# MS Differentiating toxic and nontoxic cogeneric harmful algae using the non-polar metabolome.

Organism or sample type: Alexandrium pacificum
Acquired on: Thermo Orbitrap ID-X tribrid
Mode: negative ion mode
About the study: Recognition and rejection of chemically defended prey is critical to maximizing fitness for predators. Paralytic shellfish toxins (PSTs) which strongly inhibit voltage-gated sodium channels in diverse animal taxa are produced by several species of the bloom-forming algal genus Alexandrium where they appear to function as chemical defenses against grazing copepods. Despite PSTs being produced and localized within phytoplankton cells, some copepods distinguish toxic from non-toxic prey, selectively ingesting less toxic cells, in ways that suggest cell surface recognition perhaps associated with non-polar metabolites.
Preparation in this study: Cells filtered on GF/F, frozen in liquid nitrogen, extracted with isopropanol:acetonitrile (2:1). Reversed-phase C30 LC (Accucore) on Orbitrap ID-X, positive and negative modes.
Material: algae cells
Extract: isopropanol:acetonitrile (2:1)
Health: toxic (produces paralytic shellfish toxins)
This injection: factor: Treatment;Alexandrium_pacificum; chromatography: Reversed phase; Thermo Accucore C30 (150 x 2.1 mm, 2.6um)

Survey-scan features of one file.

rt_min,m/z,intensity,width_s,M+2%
5.33,1132.825,1.4e5,6,-
5.33,1090.507,1.1e5,6,-
5.34,1725.108,4.1e5,4,95
5.34,705.512,2.9e5,6,-
5.34,773.499,1.1e5,3,-
5.35,1069.666,1.6e5,4,-
5.36,884.564,5.1e5,5,-
5.36,1479.042,2.8e5,3,62
5.36,722.503,2.2e5,3,-
5.36,676.513,2.0e5,4,-
5.36,598.497,1.8e5,3,-
5.37,684.487,1.8e5,5,-
5.37,819.615,1.6e5,4,-
5.37,638.497,1.1e5,3,-
5.38,694.563,6.3e5,4,10
5.38,905.652,6.1e5,5,29
5.38,775.558,3.5e5,3,-
5.38,787.552,1.8e5,4,-
5.38,614.517,1.4e5,4,-
5.38,785.566,1.4e5,3,-
5.39,560.481,2.5e5,5,40
5.39,248.961,1.7e5,3,-
5.39,856.571,1.5e5,4,-
5.39,879.636,1.1e5,4,-
5.40,800.626,6.7e5,6,17
5.40,1326.012,6.0e5,4,40
5.40,900.657,5.1e5,4,25
5.40,667.515,2.0e5,3,-
5.40,845.630,1.8e5,6,-
5.40,694.524,1.5e5,3,-
5.40,691.515,1.4e5,7,-
5.40,787.609,1.1e5,9,-
5.41,1354.005,4.2e5,5,49
5.41,991.506,3.8e5,6,-
5.41,796.503,2.3e5,6,-
5.41,1380.004,1.9e5,4,58
5.41,1121.934,1.7e5,3,-
5.41,776.561,1.7e5,6,-
5.41,649.614,1.6e5,9,-
5.41,255.233,1.5e5,6,-
5.41,1275.889,1.5e5,4,59
5.41,481.427,6.4e5,4,-
5.41,799.482,4.9e5,5,19
5.41,947.678,4.1e5,11,34
5.41,869.561,3.9e5,7,-
5.41,779.725,2.5e5,5,-
5.41,797.630,1.7e5,4,-
5.41,1059.493,1.7e5,6,-
5.41,991.689,1.4e5,6,-
5.41,1894.049,1.4e5,3,-
5.41,1495.037,1.1e5,3,-
5.42,1037.511,5.0e5,5,21
5.42,1895.056,2.7e5,3,60
5.42,743.583,1.8e5,6,-
5.42,985.542,1.4e5,7,-
5.42,521.495,1.1e5,12,-
5.43,172.830,1.3e5,8,-
5.43,995.664,1.1e5,12,-
5.44,1636.047,5.1e5,4,100
5.44,367.358,3.2e5,6,-
5.44,791.545,3.2e5,5,32
5.44,1007.865,3.1e5,5,29
5.44,897.662,2.7e5,8,23
5.44,1352.028,2.5e5,5,54
5.44,959.496,2.2e5,5,41
5.44,170.833,1.7e5,7,-
5.44,780.728,1.1e5,6,-
5.44,693.531,1.1e5,6,-
5.45,983.539,5.9e5,7,19
5.45,915.551,1.3e5,4,-
5.46,1041.581,3.2e5,7,43
5.46,1380.021,1.8e5,6,38
5.46,168.836,1.4e5,4,-
5.46,735.589,1.3e5,6,-
5.47,467.284,6.3e5,4,-
5.47,1289.905,5.7e5,4,43
5.47,825.498,3.6e5,6,-
5.47,1033.881,2.6e5,5,-
5.47,1378.044,1.7e5,4,53
5.47,577.520,1.7e5,8,-
5.47,953.551,1.7e5,9,-
5.47,1163.381,1.6e5,4,-
5.47,900.621,1.4e5,4,-
5.48,717.615,7.3e5,5,17
5.48,1034.885,2.9e5,3,-
5.48,159.975,2.0e5,14,-
5.49,887.626,1.4e5,4,-
5.49,1273.874,1.3e5,4,-
5.49,1313.794,1.3e5,4,-
5.49,1406.037,1.2e5,3,-
5.49,173.436,1.2e5,9,-
5.50,707.656,1.8e5,8,-
5.50,761.605,1.2e5,5,-
5.51,827.539,5.4e5,5,33
5.51,248.961,2.6e5,5,-
5.51,880.579,1.8e5,4,-
5.51,823.515,1.8e5,5,-
5.52,881.575,6.5e5,4,22
5.52,821.630,1.4e5,8,-
5.52,951.545,2.8e5,5,-
5.53,595.542,1.6e5,7,-
5.53,858.548,1.3e5,4,-
5.53,358.994,1.2e5,84,-
5.55,952.549,3.0e5,10,-
5.56,808.540,1.5e5,4,-
5.57,884.564,7.2e5,6,14
5.58,694.563,4.1e5,6,-
5.58,799.582,2.0e5,4,-
5.58,719.594,1.1e5,6,-
5.59,697.468,5.1e5,4,-
5.59,645.495,1.8e5,4,-
5.60,691.500,5.7e5,4,-
5.60,789.565,3.9e5,6,-
5.60,745.599,1.7e5,4,-
5.60,957.683,1.4e5,3,-
5.60,696.471,1.3e5,3,-
5.61,1153.943,6.3e5,4,28
5.61,953.529,6.1e5,4,-
5.61,787.594,3.2e5,5,18
5.61,1179.942,2.6e5,3,36
5.61,585.473,2.0e5,4,-
5.61,1152.946,1.8e5,3,-
5.62,745.610,1.7e5,4,-
5.62,672.534,1.2e5,8,-
5.64,535.474,2.6e5,6,-
5.64,1088.664,2.0e5,8,-
5.64,674.503,1.1e5,6,-
5.65,997.693,4.4e5,6,26
5.65,1179.958,2.8e5,3,37
5.65,942.660,3.2e5,6,25
5.65,805.620,2.6e5,5,-
5.65,1860.379,2.5e5,5,75
5.65,691.661,1.3e5,7,-
5.65,1015.976,1.2e5,4,-
5.65,1205.957,1.2e5,3,-
5.66,654.500,6.8e5,5,-
5.66,527.508,6.5e5,7,-
5.66,1121.694,3.8e5,5,37
5.66,881.652,3.2e5,6,27
5.66,1205.974,1.8e5,4,43
5.67,611.489,3.0e5,4,-
5.67,871.646,1.4e5,6,-
5.67,891.657,1.2e5,8,-
5.67,841.656,1.1e5,9,-
5.67,591.535,1.1e5,9,-
5.68,293.176,3.6e5,24,-
5.68,847.646,3.0e5,5,-
5.68,759.626,1.4e5,4,-
5.68,737.536,1.3e5,4,-
5.69,691.599,4.8e5,5,-
5.69,745.578,2.1e5,4,-
5.69,750.550,1.9e5,8,-
5.69,1353.831,1.5e5,6,49
5.69,708.578,1.5e5,6,-
5.69,691.552,1.2e5,5,-
5.70,593.487,4.4e5,4,-
5.70,751.584,4.1e5,4,-
5.70,705.676,1.4e5,4,-
5.71,515.472,6.6e5,4,29
5.71,595.541,4.3e5,4,-
5.71,565.405,3.9e5,4,-
5.71,591.404,3.2e5,4,-
5.71,542.491,2.4e5,3,-
5.71,547.399,2.0e5,3,-
5.71,291.008,1.4e5,63,-
5.71,703.661,1.4e5,6,-
5.71,1032.018,1.3e5,3,-
5.72,639.477,5.8e5,4,-
5.72,663.629,4.9e5,4,13
5.72,1247.310,4.7e5,4,93
5.72,564.408,2.3e5,3,63
5.72,705.512,1.9e5,5,-
5.72,590.408,1.9e5,3,-
5.72,781.543,1.3e5,6,-
5.72,1375.013,1.1e5,2,-
5.73,1464.042,7.1e5,4,66
5.73,767.571,5.3e5,4,40
5.73,723.484,1.8e5,7,-
5.73,794.590,1.8e5,3,-
5.73,717.615,1.7e5,5,-
5.74,845.588,5.8e5,4,15
5.74,731.528,3.4e5,5,-
5.75,891.578,5.8e5,5,22
5.75,1716.142,1.2e5,4,-
5.76,799.515,1.3e5,4,-
5.77,633.619,4.7e5,8,-
5.77,973.512,3.3e5,6,37
5.77,1833.054,2.0e5,3,65
5.77,1672.915,1.7e5,3,53
5.77,645.495,1.1e5,4,-
5.77,848.348,6.5e5,4,10
5.77,1119.515,1.9e5,5,44
5.77,691.500,1.5e5,6,-
5.78,1133.530,1.1e5,4,-
5.80,705.579,6.1e5,6,13
5.81,724.519,4.3e5,4,-
5.81,989.713,1.1e5,6,-
5.82,678.529,4.6e5,4,-
5.82,600.512,2.0e5,6,-
5.82,799.582,1.7e5,5,-
5.82,715.533,1.2e5,7,-
5.82,1670.138,1.1e5,2,48
5.84,789.565,2.2e5,6,-
5.84,988.710,1.2e5,6,-
5.85,804.576,6.1e5,6,13
5.85,749.499,3.3e5,5,-
5.85,748.503,1.3e5,5,-
5.86,749.605,2.4e5,6,-
5.86,212.911,1.4e5,37,-
5.86,796.540,1.3e5,3,-
5.87,967.508,2.7e5,5,28
5.87,775.621,2.1e5,5,-
5.87,750.550,1.2e5,7,-
5.88,1258.005,2.1e5,3,51
5.88,987.561,1.7e5,3,-
5.88,921.503,1.5e5,6,-
5.89,680.515,5.4e5,5,-
5.89,551.517,1.8e5,7,-
5.89,637.505,1.4e5,4,-
5.89,1123.710,3.1e5,4,29
5.89,672.534,2.5e5,4,22
5.89,897.662,1.7e5,5,29
5.89,170.833,1.5e5,15,-
5.89,997.678,1.1e5,4,-
5.89,821.630,1.1e5,9,-
5.89,337.029,1.1e5,30,-
5.89,173.435,1.1e5,9,-
5.90,907.667,1.9e5,4,-
5.90,767.571,1.6e5,3,26
5.90,397.889,1.4e5,7,-
5.90,316.948,1.1e5,6,-
5.91,830.592,7.1e5,4,11
5.91,777.600,4.5e5,4,-
5.91,159.975,4.0e5,7,-
5.92,699.568,2.6e5,4,-
5.92,156.981,1.6e5,8,-
5.93,707.527,1.8e5,4,-
5.93,1033.666,1.6e5,5,-
5.94,1346.750,2.1e5,4,26
5.94,1404.732,1.1e5,4,-
5.95,1382.750,2.1e5,7,39
5.95,709.562,1.6e5,6,-
5.99,1247.745,1.7e5,4,30
6.00,1255.701,4.4e5,5,33
6.00,817.657,2.9e5,7,-
6.01,1073.698,2.4e5,4,24
6.01,633.619,3.5e5,12,-
6.01,627.346,1.3e5,6,-
6.01,192.989,1.3e5,74,-
6.01,204.989,1.2e5,44,-
6.02,667.515,2.4e5,6,-
6.02,647.634,1.5e5,5,-
6.02,785.536,1.4e5,7,-
6.03,717.548,5.1e5,4,-
6.03,716.552,1.3e5,9,-
6.04,995.576,1.6e5,5,-
6.04,843.672,1.2e5,6,-
6.05,1441.897,1.8e5,4,37
6.05,593.082,1.2e5,28,-
6.07,1215.701,1.6e5,6,29
6.07,1150.722,1.2e5,3,-
6.08,719.594,4.3e5,6,-
6.11,248.961,3.9e5,10,-
6.11,905.593,1.7e5,5,-
6.11,323.013,1.7e5,58,-
6.11,226.995,1.3e5,24,-
6.12,791.616,5.0e5,4,17
6.12,749.499,2.3e5,7,-
6.12,823.646,1.6e5,5,-
6.12,1045.735,1.2e5,4,-
6.12,859.603,1.1e5,4,-
6.13,883.667,7.3e5,4,20
6.13,681.512,6.6e5,5,10
6.13,655.496,5.6e5,5,-
6.13,629.547,3.4e5,5,-
6.13,654.500,1.3e5,5,-
6.14,693.531,4.4e5,4,-
6.14,638.553,1.9e5,4,43
6.14,723.484,1.7e5,6,-
6.14,873.662,1.6e5,7,-
6.14,566.551,1.4e5,4,-
6.14,670.563,1.1e5,4,-
6.15,898.579,2.4e5,5,-
6.16,1579.131,4.0e5,4,86
6.17,1431.879,1.7e5,5,36
6.17,626.547,1.2e5,5,-
6.18,677.545,4.7e5,6,-
6.18,1576.132,3.5e5,4,67
6.18,1334.750,2.1e5,6,37
6.18,173.435,1.3e5,9,-
6.18,1798.168,1.2e5,3,-
6.19,723.535,6.8e5,7,14
6.19,599.528,2.5e5,6,-
6.19,1147.546,1.3e5,5,-
6.20,1125.549,6.9e5,4,30
6.20,810.556,4.8e5,5,15
6.20,764.566,4.6e5,5,17
6.20,1082.561,1.9e5,4,-
6.20,775.515,1.4e5,4,-
6.21,1001.542,2.3e5,5,52
6.21,707.527,2.1e5,6,-
6.21,1396.765,2.1e5,5,50
6.21,355.019,1.7e5,74,-
6.21,686.549,1.2e5,4,-
6.25,881.508,4.3e5,5,-
6.25,935.518,3.4e5,5,19
6.25,959.699,2.9e5,4,20
6.25,385.010,1.1e5,7,-
6.26,1321.329,3.1e5,4,108
6.26,1331.859,1.9e5,4,35
6.26,308.998,1.6e5,71,-
6.26,825.662,1.6e5,6,-
6.27,1047.682,1.4e5,4,-
6.27,1197.762,1.2e5,6,-
6.28,692.340,3.0e5,4,-
6.28,996.676,2.1e5,4,23
6.30,771.615,3.2e5,5,-
6.31,1929.982,4.9e5,4,-
6.31,797.630,1.8e5,5,-
6.31,765.600,1.7e5,4,-
6.31,1123.466,1.3e5,4,-
6.31,1071.473,1.3e5,4,-
6.31,828.657,1.1e5,5,-
6.32,1101.468,3.3e5,5,49
6.32,992.488,2.8e5,4,-
6.32,977.462,2.2e5,4,63
6.32,756.547,2.1e5,6,-
6.32,1656.031,1.6e5,3,98
6.32,824.535,1.3e5,4,-
6.33,791.616,4.0e5,4,17
6.33,825.531,3.1e5,6,-
6.33,827.514,1.8e5,4,-
6.33,993.704,1.5e5,8,-
6.33,1037.731,1.3e5,7,-
6.37,1481.894,1.1e5,4,-
6.38,1147.746,2.2e5,4,41
6.38,899.677,1.8e5,13,-
6.38,813.598,1.5e5,4,-
6.38,1281.832,6.6e5,4,24
6.38,818.592,2.6e5,4,-
6.38,851.641,1.6e5,5,-
6.40,843.672,1.1e5,8,-
6.41,773.630,5.3e5,9,15
6.41,1979.147,4.6e5,3,60
6.41,1079.558,4.0e5,4,33
6.41,1978.143,2.4e5,3,-
6.41,1125.549,2.1e5,3,-
6.41,1001.542,1.8e5,4,49
6.41,1114.815,1.5e5,4,-
6.42,815.626,4.1e5,4,-
6.42,1141.685,3.8e5,4,-
6.42,1076.707,3.5e5,2,-
6.42,1031.439,2.9e5,6,95
6.42,168.836,2.4e5,5,-
6.42,1191.778,1.5e5,5,-
6.42,1071.715,1.4e5,4,-
6.42,1254.793,1.2e5,3,-
6.43,170.833,3.6e5,5,-
6.43,1017.773,1.6e5,7,-
6.43,1329.844,1.5e5,5,-
6.43,1209.674,1.1e5,4,-
6.44,172.830,1.9e5,5,-
6.45,859.667,6.3e5,4,15
6.45,816.629,2.3e5,5,-
6.46,1210.006,5.8e5,3,27
6.46,725.499,5.0e5,4,-
6.46,1407.879,4.6e5,3,35
6.46,719.532,4.5e5,3,-
6.46,722.594,3.5e5,4,-
6.46,647.635,1.9e5,12,-
6.46,724.503,1.7e5,4,-
6.46,761.703,1.6e5,8,-
6.46,900.681,1.4e5,14,-
6.46,677.645,1.2e5,11,-
6.47,293.176,4.8e5,14,-
6.47,927.469,4.8e5,3,34
6.47,1236.021,4.4e5,4,29
6.47,1001.506,2.6e5,6,-
6.47,823.646,2.4e5,6,-
6.47,613.505,2.3e5,3,-
6.47,1047.715,1.9e5,4,61
6.47,973.666,1.7e5,3,-
6.47,1520.105,1.6e5,3,-
6.47,747.724,1.5e5,4,-
6.47,943.688,1.4e5,10,-
6.47,867.672,1.4e5,4,-
6.47,619.567,1.4e5,9,-
6.47,1117.805,1.4e5,6,-
6.47,775.719,1.3e5,6,-
6.47,563.540,1.2e5,9,-
6.47,1307.848,1.2e5,4,-
6.47,691.661,1.2e5,13,-
6.47,1149.729,1.2e5,4,-
6.47,637.010,1.1e5,4,-
6.47,715.588,1.1e5,3,-
6.47,705.510,1.1e5,4,-
6.48,719.583,5.7e5,3,-
6.48,849.662,2.1e5,4,-
6.48,629.491,1.8e5,3,-
6.48,1262.020,1.7e5,3,-
